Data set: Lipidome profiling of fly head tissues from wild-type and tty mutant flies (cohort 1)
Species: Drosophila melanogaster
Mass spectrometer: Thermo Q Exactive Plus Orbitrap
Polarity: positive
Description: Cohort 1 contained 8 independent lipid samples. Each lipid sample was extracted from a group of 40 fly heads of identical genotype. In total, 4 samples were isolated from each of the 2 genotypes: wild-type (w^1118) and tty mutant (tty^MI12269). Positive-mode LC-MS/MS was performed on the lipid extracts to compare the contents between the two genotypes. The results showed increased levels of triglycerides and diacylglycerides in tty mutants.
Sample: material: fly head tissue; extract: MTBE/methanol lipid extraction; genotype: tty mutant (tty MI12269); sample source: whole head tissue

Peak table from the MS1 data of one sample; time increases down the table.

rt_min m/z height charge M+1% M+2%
6.65 445.233 1.9e5 - - -
6.65 451.132 5.7e4 - - -
6.65 436.196 5.7e4 1 22 -
6.66 460.269 5.0e5 1 27 -
6.66 369.169 2.6e5 1 23 -
6.66 446.253 1.8e5 - - -
6.66 413.176 1.8e5 - - -
6.66 500.281 1.5e5 - - -
6.66 435.158 6.6e4 - - -
6.66 420.173 6.0e4 - - -
6.66 386.168 5.4e4 - - -
6.67 425.136 5.2e5 1 26 7
6.67 418.222 3.4e5 1 30 -
6.67 790.379 2.4e5 - - -
6.67 430.203 2.3e5 1 26 -
6.67 458.234 1.4e5 1 28 13
6.68 395.292 1.7e5 - - -
6.68 476.245 9.7e4 - - -
6.68 431.187 6.6e4 - - -
6.69 320.189 1.4e5 1 8 -
6.69 462.248 6.1e4 - - -
6.71 302.160 5.6e5 1 18 3
6.71 901.825 5.2e4 3 85 -
6.72 324.141 9.3e4 - - -
6.72 347.217 7.0e4 1 21 -
6.72 343.061 5.8e4 1 19 -
6.73 389.264 1.2e5 1 25 -
6.74 360.087 6.5e4 1 32 69
6.76 531.222 1.3e5 1 28 -
6.76 446.237 8.5e4 - - -
6.77 399.144 6.6e4 - - -
6.77 369.347 5.2e4 1 28 -
6.78 553.204 8.5e4 1 33 -
6.78 548.249 5.4e4 1 24 -
6.80 466.175 1.6e5 1 23 -
6.80 449.149 9.0e4 - - -
6.82 508.286 5.1e4 - - -
6.84 537.879 2.6e5 1 17 -
6.84 535.883 5.3e4 - - -
6.85 597.936 9.5e4 1 25 -
6.85 555.890 5.1e4 - - -
6.99 395.147 6.3e4 - - -
7.01 373.165 7.3e4 - - -
7.03 355.154 8.0e4 - - -
7.05 356.280 6.5e4 - - -
7.05 370.295 5.7e4 1 28 -
7.09 420.202 4.8e5 - - -
7.09 359.206 6.5e4 1 24 -
7.10 403.175 4.7e5 1 24 4
7.12 832.506 6.0e4 1 47 -
7.12 421.205 1.1e5 1 14 -
7.12 788.479 9.1e4 1 51 -
7.12 502.244 5.8e4 - - -
7.16 431.071 5.2e4 - - -
7.18 347.170 1.3e5 - - -
7.18 744.453 1.3e5 1 46 12
7.18 369.152 8.0e4 - - -
7.19 327.008 3.4e5 - - -
7.19 329.005 3.2e5 1 11 32
7.20 346.222 7.1e4 1 18 -
7.21 700.427 1.6e5 1 44 10
7.25 656.401 1.7e5 1 35 -
7.27 333.300 7.4e4 - - -
7.28 612.375 1.4e5 1 33 -
7.28 423.141 8.9e4 1 27 -
7.33 568.348 1.1e5 1 31 -
7.36 332.297 4.1e5 - - -
7.36 302.196 6.2e4 1 18 -
7.37 337.105 5.2e5 1 22 -
7.37 629.163 1.9e5 - - -
7.37 331.300 1.1e5 - - -
7.37 376.304 7.4e4 - - -
7.38 402.228 1.3e5 1 28 -
7.38 317.211 8.0e4 1 26 -
7.39 316.126 1.6e5 1 10 -
7.42 464.140 3.3e5 1 15 -
7.42 524.322 7.1e4 - - -
7.42 630.166 6.7e4 - - -
7.43 486.212 2.3e5 1 30 7
7.43 544.406 5.9e4 1 28 -
7.43 370.100 5.8e4 - - -
7.44 415.211 7.3e4 - - -
7.44 352.252 5.6e4 1 20 -
7.44 479.110 2.7e5 1 26 8
7.44 338.244 5.3e4 1 24 -
7.45 369.097 2.4e5 - - -
7.45 307.248 1.7e5 - - -
7.47 304.300 5.1e5 1 23 -
7.47 324.274 7.9e4 - - -
7.49 696.265 2.5e5 1 40 -
7.49 701.220 8.7e4 - - -
7.49 500.379 8.6e4 - - -
7.49 317.172 7.1e4 - - -
7.50 590.207 7.6e4 1 32 -
7.53 456.353 9.9e4 1 27 -
7.54 522.365 8.0e4 - - -
7.55 409.281 4.3e5 1 23 -
7.55 438.271 1.4e5 1 27 -
7.55 307.152 7.1e4 - - -
7.56 508.349 6.1e4 1 28 -
7.57 393.258 2.7e5 1 13 -
7.57 464.196 7.5e4 1 25 -
7.57 447.170 5.9e4 - - -
7.61 412.327 7.0e4 - - -
7.62 336.157 1.5e5 1 16 34
7.62 325.159 6.9e4 1 30 -
7.63 390.170 1.4e5 1 30 -
7.63 633.351 1.0e5 1 37 -
7.63 412.152 7.6e4 - - -
7.63 354.285 1.5e5 - - -
7.63 372.159 9.8e4 - - -
7.63 401.172 5.5e4 1 22 -
7.65 379.190 1.1e5 1 31 -
7.68 396.217 1.2e5 - - -
7.69 343.295 2.6e5 1 23 -
7.69 489.317 1.8e5 - - -
7.70 425.149 1.9e5 1 24 8
7.70 433.254 1.6e5 1 14 -
7.70 475.301 1.6e5 - - -
7.70 431.200 6.4e4 1 22 -
7.71 418.235 1.1e5 - - -
7.71 331.130 8.8e4 - - -
7.73 323.198 5.3e4 - - -
7.75 484.254 7.1e4 - - -
7.76 301.216 1.8e5 - - -
7.76 458.247 5.2e4 - - -
7.78 430.216 5.5e4 - - -
7.79 304.285 3.1e5 1 20 -
7.79 370.295 1.1e5 1 24 -
7.80 343.133 3.0e5 1 29 -
7.80 409.237 1.3e5 - - -
7.80 460.282 8.3e4 1 31 -
7.80 698.180 7.7e4 1 52 -
7.81 382.316 1.7e5 - - -
7.81 618.183 1.2e5 - - -
7.81 413.189 5.6e4 - - -
7.82 327.100 9.2e4 1 30 -
7.82 678.177 8.9e4 1 55 -
7.82 325.143 6.0e4 - - -
7.82 390.204 5.2e4 - - -
7.82 373.177 1.6e5 1 22 -
7.82 614.181 1.0e5 - - -
7.82 383.302 7.0e4 - - -
7.83 558.421 5.0e4 - - -
7.84 302.305 7.5e4 1 27 -
7.84 600.267 7.1e4 - - -
7.84 310.107 5.4e4 - - -
7.86 369.182 1.6e5 1 24 -
7.86 364.259 1.3e5 1 22 -
7.86 386.209 9.4e4 - - -
7.87 617.180 5.7e5 - - -
7.87 441.372 4.9e5 1 24 -
7.87 599.263 2.5e5 - - -
7.87 572.326 8.7e4 - - -
7.87 305.232 8.4e4 - - -
7.87 502.330 6.9e4 2 43 -
7.87 357.170 5.4e4 - - -
7.88 322.259 1.1e5 - - -
7.88 456.287 6.0e4 - - -
7.89 307.094 1.0e5 - - -
7.89 470.303 8.0e4 1 28 -
7.89 615.237 5.6e4 - - -
7.89 887.400 5.4e4 - - -
7.90 480.317 1.3e5 - - -
7.91 317.211 1.2e5 1 22 -
7.91 360.328 1.1e5 - - -
7.91 589.353 8.6e4 1 30 -
7.91 584.397 8.3e4 1 31 -
7.91 514.395 6.9e4 - - -
7.91 539.366 5.8e4 2 58 -
7.91 427.356 5.3e4 - - -
7.92 594.308 1.8e5 - - -
7.92 310.201 1.8e5 - - -
7.92 577.281 1.3e5 1 29 -
7.92 321.149 9.6e4 - - -
7.92 353.138 5.3e4 - - -
7.93 352.321 9.8e4 - - -
7.93 332.279 6.0e4 - - -
7.94 517.353 1.0e5 - - -
7.94 315.253 5.3e4 - - -
7.95 458.303 1.7e5 2 47 -
7.95 317.324 3.7e5 - - -
7.95 423.144 1.0e5 - - -
7.96 441.154 2.5e5 1 30 7
7.96 312.130 7.7e4 - - -
7.96 854.547 6.9e4 1 54 -
7.96 470.369 6.8e4 1 31 -
7.96 337.234 5.9e4 - - -
7.96 1046.058 5.3e4 - - -
7.96 480.818 5.1e4 - - -
7.97 436.290 2.4e5 2 56 -
7.97 844.281 2.0e5 - - -
7.97 495.340 1.6e5 1 24 -
7.97 463.136 1.1e5 1 35 -
7.97 316.194 9.4e4 1 21 -
7.97 972.646 7.4e4 1 65 -
7.97 517.855 6.6e4 - - -
7.97 414.183 6.2e4 - - -
7.97 428.199 5.6e4 - - -
7.98 437.374 1.5e5 1 32 -
7.98 328.081 8.8e4 - - -
8.00 845.284 1.0e5 - - -
8.00 849.236 7.5e4 - - -
8.01 327.078 4.7e5 - - -
8.01 314.324 4.1e5 1 10 -
8.01 426.342 5.3e4 - - -
8.01 740.433 5.3e4 1 35 -
8.02 414.277 3.2e5 2 47 -
8.02 810.521 1.4e5 1 48 -
8.02 302.139 1.2e5 1 26 -
8.02 495.842 9.2e4 - - -
8.02 300.309 3.3e5 1 20 -
8.02 431.891 3.0e5 - - -
8.02 473.327 2.2e5 2 51 -
8.02 429.895 1.6e5 - - -
8.02 928.620 1.5e5 1 51 -
8.02 448.918 9.5e4 - - -
8.02 650.137 8.0e4 1 39 37
8.03 433.888 2.5e5 - - -
8.05 885.597 1.6e5 - - -
8.06 392.264 3.1e5 2 38 -
8.06 766.494 2.9e5 1 36 -
8.06 435.885 1.0e5 - - -
8.08 445.918 4.4e5 1 11 -
8.08 884.594 3.1e5 - - -
8.08 451.909 3.1e5 1 12 27
8.08 451.314 2.4e5 2 53 -
8.08 475.946 1.9e5 - - -
8.08 473.949 9.2e4 - - -
8.08 450.915 7.5e4 - - -
8.08 375.290 7.4e4 - - -
8.08 499.414 5.7e4 - - -
8.08 722.468 5.3e5 1 38 10
8.08 450.873 2.1e5 1 12 -
8.09 452.870 4.1e5 - - -
8.09 436.879 2.7e5 - - -
8.09 429.301 2.4e5 2 46 -
8.09 477.943 1.5e5 - - -
8.09 842.574 7.5e4 - - -
8.09 479.940 6.8e4 - - -
8.09 384.311 5.6e4 - - -
8.10 335.258 7.5e4 - - -
8.10 397.303 5.7e4 - - -
8.10 565.353 5.2e4 - - -
8.12 353.277 6.0e4 - - -
8.12 331.187 5.9e4 - - -
8.12 333.170 5.6e4 - - -
8.13 328.215 3.5e5 1 16 -
8.13 407.288 2.0e5 2 45 -
8.13 456.864 1.4e5 - - -
8.13 595.288 1.0e5 - - -
8.13 416.258 5.2e4 - - -
8.14 841.571 2.7e5 - - -
8.14 332.331 5.5e5 1 26 5
8.14 454.867 3.0e5 - - -
8.14 600.468 1.2e5 - - -
8.14 319.169 1.1e5 1 26 -
8.14 355.152 9.9e4 - - -
8.14 468.844 6.3e4 - - -
8.14 530.238 6.2e4 - - -
8.14 338.290 6.0e4 - - -
8.14 432.265 6.0e4 - - -
8.14 320.919 5.5e4 - - -
8.16 359.162 6.5e4 - - -
8.16 382.237 5.3e4 - - -
8.17 389.215 2.0e5 - - -
8.17 754.521 1.7e5 1 25 -
8.17 680.425 1.5e5 - - -
8.17 543.340 6.0e4 - - -
8.18 431.262 4.2e5 - - -
8.18 416.243 2.6e5 - - -
8.18 337.180 2.2e5 - - -
8.18 354.206 2.1e5 1 24 -
8.18 385.274 1.2e5 2 40 -
8.18 724.451 1.0e5 1 39 -
8.18 521.270 7.6e4 - - -
8.19 374.196 1.0e5 - - -
8.20 366.139 3.2e5 1 10 -
8.20 385.317 1.1e5 1 24 -
8.20 410.326 1.1e5 - - -
8.20 318.300 9.8e4 - - -
8.20 616.463 8.1e4 - - -
8.20 351.135 6.3e4 - - -
8.20 639.371 5.8e4 1 46 -
8.20 471.270 5.4e4 - - -
8.21 329.316 4.8e5 - - -
8.21 592.372 2.9e5 1 33 -
8.21 520.267 2.5e5 - - -
8.21 556.442 2.3e5 - - -
8.21 636.398 2.2e5 1 31 -
8.21 571.288 2.0e5 - - -
8.21 381.340 1.1e5 - - -
8.21 417.246 7.2e4 - - -
8.21 681.428 5.7e4 - - -
8.21 980.594 5.4e4 - - -
8.21 371.198 9.4e4 - - -
8.21 521.327 5.9e4 - - -
8.22 350.173 4.1e5 - - -
8.22 548.346 3.7e5 1 27 -
8.22 512.416 3.5e5 1 31 -
8.23 468.389 5.2e5 1 26 -
8.23 319.284 3.7e5 - - -
8.23 421.223 3.3e5 1 18 -
8.23 355.215 3.2e5 1 20 -
8.23 330.210 3.1e5 1 21 8
8.23 377.197 1.8e5 1 20 -
8.23 363.310 1.7e5 - - -
8.23 381.110 1.3e5 - - -
8.23 330.319 1.1e5 - - -
8.23 557.445 7.4e4 - - -
8.23 499.314 6.2e4 - - -
8.23 635.450 5.6e4 - - -
8.24 429.318 9.8e4 - - -
8.24 593.269 7.1e4 1 31 -
8.24 368.316 6.9e4 - - -
8.24 572.291 5.8e4 - - -
8.24 362.187 5.6e4 - - -
8.24 591.425 5.4e4 - - -
8.25 352.170 1.6e5 1 26 -
8.26 380.337 5.2e5 - - -
8.26 465.249 1.8e5 1 24 -
8.26 553.277 1.8e5 - - -
8.26 396.311 1.5e5 1 25 -
8.26 572.437 9.6e4 1 36 -
8.26 351.176 8.1e4 - - -
8.26 595.345 6.3e4 - - -
8.26 605.440 5.5e4 - - -
8.26 477.301 5.4e4 2 61 -
8.26 543.440 5.1e4 - - -
8.27 424.363 5.1e5 1 29 -
8.27 366.275 3.2e5 1 25 -
8.27 335.165 2.3e5 1 18 -
8.27 937.571 6.1e4 - - -
8.27 407.336 5.9e4 - - -
8.27 561.414 5.5e4 - - -
8.27 408.368 5.4e4 - - -
8.27 320.287 7.7e4 - - -
8.28 443.205 1.2e5 1 21 -
8.28 496.267 8.4e4 1 37 -
8.28 473.345 6.3e4 - - -
8.28 325.274 5.7e4 - - -
8.29 357.147 1.7e5 - - -
8.29 528.410 1.2e5 1 32 -
8.29 501.408 8.1e4 1 42 -
8.29 936.568 7.5e4 - - -
8.30 892.541 1.0e5 1 57 -
8.30 515.424 5.8e4 - - -
8.32 551.319 7.9e4 - - -
8.33 423.330 2.1e5 1 14 -
8.33 378.357 1.2e5 - - -
8.34 301.177 1.7e5 - - -
8.34 311.305 6.6e4 - - -
8.35 502.337 4.8e5 1 28 -
8.35 484.384 1.6e5 1 30 -
8.35 339.172 6.1e4 - - -
8.36 414.321 7.2e4 - - -
8.37 317.151 6.3e4 - - -
8.38 848.515 1.2e5 1 52 -
8.38 339.250 9.5e4 - - -
8.38 507.293 7.6e4 - - -
8.38 440.268 7.4e4 - - -
8.39 725.350 1.6e5 - - -
8.39 319.224 5.3e4 - - -
8.40 549.180 9.0e4 1 51 -
8.40 326.378 2.1e5 - - -
8.40 444.308 6.9e4 - - -
8.40 599.309 5.6e4 - - -
8.40 505.253 5.4e4 - - -
8.41 337.273 4.6e5 1 30 -
8.41 578.417 1.4e5 - - -
8.41 804.489 1.2e5 1 47 -
8.41 465.261 1.1e5 1 30 -
8.41 408.249 1.1e5 - - -
8.41 612.344 1.0e5 1 41 -
8.41 509.370 7.3e4 - - -
8.41 368.292 6.5e4 - - -
8.42 533.206 3.3e5 1 33 -
8.42 440.358 2.1e5 1 31 -
8.42 483.271 1.7e5 - - -
8.42 544.359 1.6e5 - - -
8.42 313.234 1.5e5 1 24 -
8.42 513.231 1.2e5 - - -
8.42 598.329 1.2e5 - - -
8.42 327.381 8.2e4 - - -
8.42 557.285 7.0e4 - - -
8.43 302.269 1.8e5 1 26 -
8.43 315.195 1.4e5 - - -
8.43 386.209 5.2e4 - - -
8.44 458.311 3.3e5 1 33 -
8.44 420.308 9.6e4 1 33 -
8.44 620.289 8.6e4 - - -
8.44 558.375 7.9e4 - - -
8.44 641.267 5.7e4 - - -
8.45 411.333 2.1e5 - - -
8.45 416.337 1.2e5 1 19 -
8.45 328.248 1.0e5 - - -
8.45 746.427 6.9e4 - - -
8.45 474.306 6.5e4 - - -
8.45 419.240 6.5e4 - - -
8.45 484.275 5.1e4 - - -
